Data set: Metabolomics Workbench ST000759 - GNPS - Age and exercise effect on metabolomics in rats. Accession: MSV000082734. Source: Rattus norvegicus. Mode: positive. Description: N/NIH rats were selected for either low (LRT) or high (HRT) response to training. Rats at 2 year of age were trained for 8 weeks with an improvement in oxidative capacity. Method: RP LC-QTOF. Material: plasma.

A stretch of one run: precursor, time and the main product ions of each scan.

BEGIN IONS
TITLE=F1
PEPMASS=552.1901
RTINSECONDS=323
223.0658 24
266.9928 20
281.0528 36
341.0118 16
355.0680 100
371.0878 23
371.1064 72
429.0914 28
445.1188 51
552.1929 63
END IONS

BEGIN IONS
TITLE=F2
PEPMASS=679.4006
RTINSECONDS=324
59.0635 87
184.0726 100
185.0760 24
621.3372 19
661.4869 11
677.4234 11
END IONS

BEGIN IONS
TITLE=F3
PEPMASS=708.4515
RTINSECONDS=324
88.1142 100
259.2145 8
524.5177 7
525.5057 4
621.3492 34
691.3702 7
END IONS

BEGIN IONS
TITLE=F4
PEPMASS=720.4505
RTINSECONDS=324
100.1129 8
184.0733 9
185.0792 4
205.0881 1
313.1461 2
415.1798 5
579.5277 3
621.3446 100
711.5266 2
720.4470 50
END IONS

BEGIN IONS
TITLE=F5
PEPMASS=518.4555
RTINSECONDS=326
88.1148 19
100.1134 12
419.3495 14
431.3402 4
431.3514 7
518.4585 100
END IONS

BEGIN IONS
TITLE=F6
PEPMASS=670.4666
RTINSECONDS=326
119.0858 17
267.2752 1
385.2996 2
395.3219 2
413.3256 2
519.3568 2
519.3809 2
533.3815 7
653.4370 100
670.4677 49
END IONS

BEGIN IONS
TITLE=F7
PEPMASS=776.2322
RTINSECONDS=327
266.9995 10
281.0512 27
341.0183 22
355.0702 54
371.1018 54
429.0891 31
445.1198 30
503.1081 21
741.1948 22
776.2314 100
END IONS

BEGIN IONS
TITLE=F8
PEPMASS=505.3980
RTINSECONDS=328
59.0631 41
71.0945 2
147.0686 1
281.0573 9
283.0402 3
392.2317 4
392.2778 2
445.1126 4
505.4016 100
END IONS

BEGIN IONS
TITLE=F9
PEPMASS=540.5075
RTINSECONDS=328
59.0632 100
88.1160 33
98.1032 26
114.0630 38
133.0837 41
327.2017 24
372.9687 17
523.4293 40
END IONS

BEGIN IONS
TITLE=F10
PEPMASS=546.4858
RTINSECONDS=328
55.0596 3
83.0891 10
100.1138 100
429.3649 3
447.3353 2
487.2615 2
487.2849 1
528.3513 6
529.3751 4
546.4853 94
END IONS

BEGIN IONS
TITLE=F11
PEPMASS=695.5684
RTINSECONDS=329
219.1782 1
250.2579 1
482.4919 2
488.4658 1
506.4976 2
512.5054 15
512.5462 2
580.5395 24
636.4943 22
695.5652 100
END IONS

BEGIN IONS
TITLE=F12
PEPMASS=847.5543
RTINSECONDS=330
88.0788 8
88.1140 100
89.1162 9
394.1992 10
552.3459 15
664.4875 8
770.5286 12
787.5174 20
830.5372 16
847.5649 100
END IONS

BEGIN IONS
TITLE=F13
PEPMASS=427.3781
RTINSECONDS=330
88.1134 10
121.1029 12
139.1163 21
165.0867 6
185.1178 100
203.1238 9
297.2402 13
315.2555 15
397.2505 9
427.3756 96
END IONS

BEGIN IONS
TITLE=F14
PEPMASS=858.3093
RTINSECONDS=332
100.1123 14
534.9677 3
596.9874 1
673.0633 1
685.0536 6
763.1110 1
776.5111 1
776.5449 1
798.1443 1
858.3097 100
END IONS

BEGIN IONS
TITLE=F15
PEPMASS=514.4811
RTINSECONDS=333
88.1130 100
89.0610 15
100.1136 18
119.0841 20
329.2079 28
413.2649 30
415.2136 16
454.3594 16
END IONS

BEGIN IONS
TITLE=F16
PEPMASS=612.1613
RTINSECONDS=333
207.0313 14
223.0649 17
266.9987 8
281.0502 48
297.0826 22
355.0708 45
371.0992 14
505.0810 6
595.1376 23
612.1642 100
END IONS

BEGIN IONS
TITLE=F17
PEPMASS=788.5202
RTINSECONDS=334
184.0729 13
730.5368 100
END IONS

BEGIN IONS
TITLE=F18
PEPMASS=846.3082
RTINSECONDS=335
88.1139 26
184.0776 25
450.2920 18
502.3303 15
522.9767 15
663.5065 18
663.5159 35
787.4823 62
811.2410 22
846.3133 100
END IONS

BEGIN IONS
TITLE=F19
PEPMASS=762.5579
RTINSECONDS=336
184.0727 17
337.2772 1
621.4870 13
703.4846 1
704.5050 2
704.5320 1
704.5676 2
704.5922 1
744.5809 1
762.5663 100
END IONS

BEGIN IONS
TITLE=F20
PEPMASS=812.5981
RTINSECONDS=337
184.0734 21
627.5269 2
671.5582 2
693.4456 2
727.5601 1
752.5089 7
753.4501 1
754.5355 86
794.6035 27
812.5977 100
END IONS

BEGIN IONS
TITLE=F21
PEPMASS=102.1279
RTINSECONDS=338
53.0066 1
57.0743 1
58.0674 2
60.0481 57
60.0848 33
61.0678 1
74.0979 1
102.1298 100
END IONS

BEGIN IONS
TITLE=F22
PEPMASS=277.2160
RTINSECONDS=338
57.0731 5
98.9767 17
123.0400 3
157.0173 14
179.1068 16
217.0767 2
221.1180 2
235.1145 2
235.1714 100
277.2172 52
END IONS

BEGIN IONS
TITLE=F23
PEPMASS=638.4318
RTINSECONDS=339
88.1136 19
223.0516 1
271.2084 1
279.1140 2
335.1766 3
453.1263 3
509.1782 8
565.2491 6
621.3094 50
638.4330 100
END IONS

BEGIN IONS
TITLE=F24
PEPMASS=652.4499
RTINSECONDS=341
93.0731 2
102.1271 13
141.0725 3
261.1079 4
594.4731 22
599.4955 12
599.5162 6
617.5024 39
635.3585 100
652.4468 72
END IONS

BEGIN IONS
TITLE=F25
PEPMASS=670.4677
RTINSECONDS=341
105.0709 10
129.0557 1
395.3127 1
413.3279 6
533.3810 6
547.3661 3
635.4352 2
653.4388 100
670.4661 52
END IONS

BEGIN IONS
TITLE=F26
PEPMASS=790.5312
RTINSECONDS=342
184.0739 17
607.4662 2
619.4746 2
703.5723 100
730.5371 1
731.4606 2
732.5320 5
732.5570 4
778.5311 4
790.5385 39
END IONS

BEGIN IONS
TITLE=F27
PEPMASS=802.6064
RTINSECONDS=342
203.1434 6
204.1472 3
219.1740 100
220.1776 70
619.4678 5
673.3979 2
729.4636 8
743.4586 4
785.5255 42
799.9923 2
END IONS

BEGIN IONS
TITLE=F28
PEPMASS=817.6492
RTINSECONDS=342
184.0727 14
219.1744 25
576.2695 8
632.3204 5
688.3785 6
730.5346 100
744.4437 4
758.5662 4
759.5628 22
782.5173 4
END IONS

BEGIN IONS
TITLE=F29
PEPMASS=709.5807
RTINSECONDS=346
184.0732 1
496.5064 2
502.4909 1
520.5159 1
526.5179 13
650.5091 25
707.3453 1
709.5822 100
END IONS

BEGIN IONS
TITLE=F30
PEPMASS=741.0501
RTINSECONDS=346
184.0732 32
542.4856 13
595.4701 7
666.4796 21
666.5060 8
682.4573 9
703.5724 62
719.4517 20
725.5547 100
741.0498 26
END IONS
